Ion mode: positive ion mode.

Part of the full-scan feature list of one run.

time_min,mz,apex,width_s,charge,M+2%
2.93,111.021,3.1e1,19,-,-
2.93,247.126,2.0e1,4,-,-
2.93,130.007,1.0e1,3,-,-
2.93,135.103,2.8e1,3,-,-
2.93,335.110,2.2e1,3,-,-
2.95,195.916,7.0e0,3,-,-
2.96,332.223,2.2e1,3,-,-
2.96,100.510,1.1e1,4,-,-
2.97,102.016,1.1e1,4,-,-
2.98,142.969,6.1e0,4,-,-
3.00,115.967,1.6e1,10,-,-
3.02,145.927,1.5e1,3,-,-
3.04,258.895,9.1e0,4,-,-
3.04,114.971,1.6e1,15,-,-
3.05,186.958,3.4e1,11,-,-
3.05,302.217,1.7e1,3,-,-
3.08,111.975,1.9e1,3,-,-
3.09,102.017,8.4e0,4,-,-
3.10,102.010,1.1e1,7,-,-
3.10,100.508,9.1e0,7,-,-
3.10,117.933,7.3e0,4,-,-
3.10,116.068,8.2e0,4,-,-
3.10,166.079,6.1e0,5,-,-
3.13,141.962,4.9e1,8,-,-
3.13,156.973,1.2e1,9,-,-
3.14,258.883,6.1e0,5,-,-
3.15,115.966,1.6e1,7,-,-
3.15,158.004,3.0e1,6,-,-
3.15,130.010,1.6e1,12,-,-
3.16,186.960,3.2e1,5,-,-
3.16,169.972,1.0e1,7,-,-
3.16,208.942,8.1e0,6,-,-
3.18,156.965,8.4e0,4,-,-
3.21,206.101,4.3e1,4,-,-
3.21,209.091,2.2e1,3,-,-
3.24,102.015,1.6e1,3,-,-
3.24,443.023,8.1e0,3,-,-
3.24,243.030,7.1e0,5,-,-
3.25,307.171,4.1e1,3,-,-
3.25,787.196,2.6e1,4,-,-
3.25,295.171,1.9e1,3,-,-
3.25,110.018,1.1e1,10,-,-
3.25,143.959,1.0e1,2,-,-
3.25,129.952,6.7e0,5,-,-
3.26,236.941,1.0e1,6,-,-
3.27,130.011,1.1e1,5,-,-
3.30,158.003,3.4e1,17,-,-
3.30,111.983,1.8e1,8,-,-
3.32,420.133,9.1e0,4,-,-
3.33,141.960,4.7e1,22,-,-
3.33,169.058,8.3e0,4,-,-
3.35,112.017,1.4e1,4,-,-
3.35,171.992,1.0e1,5,-,-
3.36,757.217,3.1e1,2,-,-
3.36,112.957,1.2e1,6,-,-
3.37,186.954,3.5e1,5,-,-
3.37,130.007,1.8e1,7,-,-
3.37,156.986,6.7e0,5,-,-
3.37,115.969,1.6e1,6,-,-
3.38,102.013,1.2e1,8,-,-
3.38,581.162,1.1e1,6,-,-
3.38,117.934,7.1e0,3,-,-
3.38,131.968,7.1e0,6,-,-
3.40,159.965,1.3e1,14,-,-
3.40,114.095,8.1e0,3,-,-
3.41,599.165,2.1e1,3,-,-
3.42,112.961,1.8e1,6,-,-
3.43,259.115,1.7e1,3,-,-
3.43,112.019,1.0e1,5,-,-
3.43,110.021,1.0e1,6,-,-
3.43,100.504,9.1e0,5,-,-
3.44,147.045,1.6e1,3,-,-
3.45,171.996,8.8e0,5,-,-
3.45,258.897,8.1e0,4,-,-
3.45,116.976,6.6e0,4,-,-
3.46,111.516,6.1e0,3,-,-
3.48,436.171,7.1e0,4,-,-
3.50,128.950,4.5e1,4,-,-
3.50,374.236,1.4e1,3,-,-
3.51,182.963,9.1e0,5,-,-
3.51,143.967,8.1e0,5,-,-
3.52,145.928,1.4e1,8,-,-
3.52,130.161,1.0e1,3,-,-
3.52,100.507,8.1e0,4,-,-
3.53,111.981,1.7e1,4,-,-
3.53,117.933,1.1e1,4,-,-
3.53,110.016,1.3e1,9,-,-
3.55,347.133,4.6e1,3,-,-
3.55,457.114,1.4e1,5,-,-
3.56,117.092,4.4e1,2,-,-
3.56,127.074,2.0e1,2,-,-
3.58,169.978,1.3e1,18,-,-
3.59,377.183,1.0e1,5,-,-
3.60,619.092,1.5e1,3,-,-
3.61,635.080,4.3e1,3,-,-
3.61,683.063,1.3e1,4,-,-
3.62,436.173,4.4e1,8,-,-
3.62,681.069,3.5e1,2,-,-
3.62,680.058,3.2e1,2,-,-
3.62,595.117,1.0e1,4,-,-
